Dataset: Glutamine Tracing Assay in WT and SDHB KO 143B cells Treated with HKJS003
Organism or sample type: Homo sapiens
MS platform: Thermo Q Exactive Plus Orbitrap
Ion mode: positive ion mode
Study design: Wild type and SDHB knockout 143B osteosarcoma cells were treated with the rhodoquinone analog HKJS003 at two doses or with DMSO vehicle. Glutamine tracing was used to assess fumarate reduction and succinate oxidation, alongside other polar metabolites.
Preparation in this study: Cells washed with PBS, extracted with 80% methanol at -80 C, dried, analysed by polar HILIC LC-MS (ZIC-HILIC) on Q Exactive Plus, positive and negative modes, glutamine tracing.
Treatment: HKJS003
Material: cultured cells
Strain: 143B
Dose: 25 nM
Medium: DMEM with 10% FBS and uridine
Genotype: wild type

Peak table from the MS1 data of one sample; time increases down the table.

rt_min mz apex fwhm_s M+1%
10.00 167.082 4.1e4 23 -
10.00 234.185 4.0e4 45 -
10.00 605.018 3.9e4 7 -
10.00 210.113 3.6e4 20 -
10.03 176.038 1.6e5 12 -
10.03 450.068 1.4e5 13 -
10.03 611.027 9.6e4 14 -
10.03 222.117 7.6e4 19 -
10.03 91.055 6.6e4 49 -
10.03 179.049 6.0e4 52 -
10.03 192.063 5.1e4 10 -
10.03 366.096 4.1e4 7 -
10.03 237.185 4.1e4 16 -
10.03 166.117 3.7e4 35 -
10.03 156.133 3.5e4 47 -
10.03 142.159 2.8e4 13 -
10.05 130.164 5.4e4 12 -
10.05 319.114 5.2e4 6 -
10.05 134.045 4.8e4 12 -
10.05 195.080 4.1e4 9 -
10.05 708.512 4.0e4 10 -
10.05 107.071 3.9e4 20 -
10.07 191.066 2.7e5 13 -
10.07 294.140 7.6e4 12 -
10.07 274.015 5.0e4 16 -
10.07 364.172 4.3e4 7 -
10.07 358.234 3.5e4 22 -
10.07 101.060 3.5e4 51 -
10.07 169.097 3.2e4 25 -
10.10 291.130 2.6e5 10 18
10.10 295.143 2.0e5 10 -
10.10 337.172 8.8e4 12 -
10.10 138.103 5.1e4 187 -
10.10 290.146 4.1e4 7 -
10.10 160.097 3.7e4 13 -
10.10 105.070 3.5e4 29 -
10.12 380.858 5.1e4 6 -
10.12 364.065 5.0e4 10 -
10.12 116.053 4.6e4 64 -
10.12 239.201 3.5e4 12 -
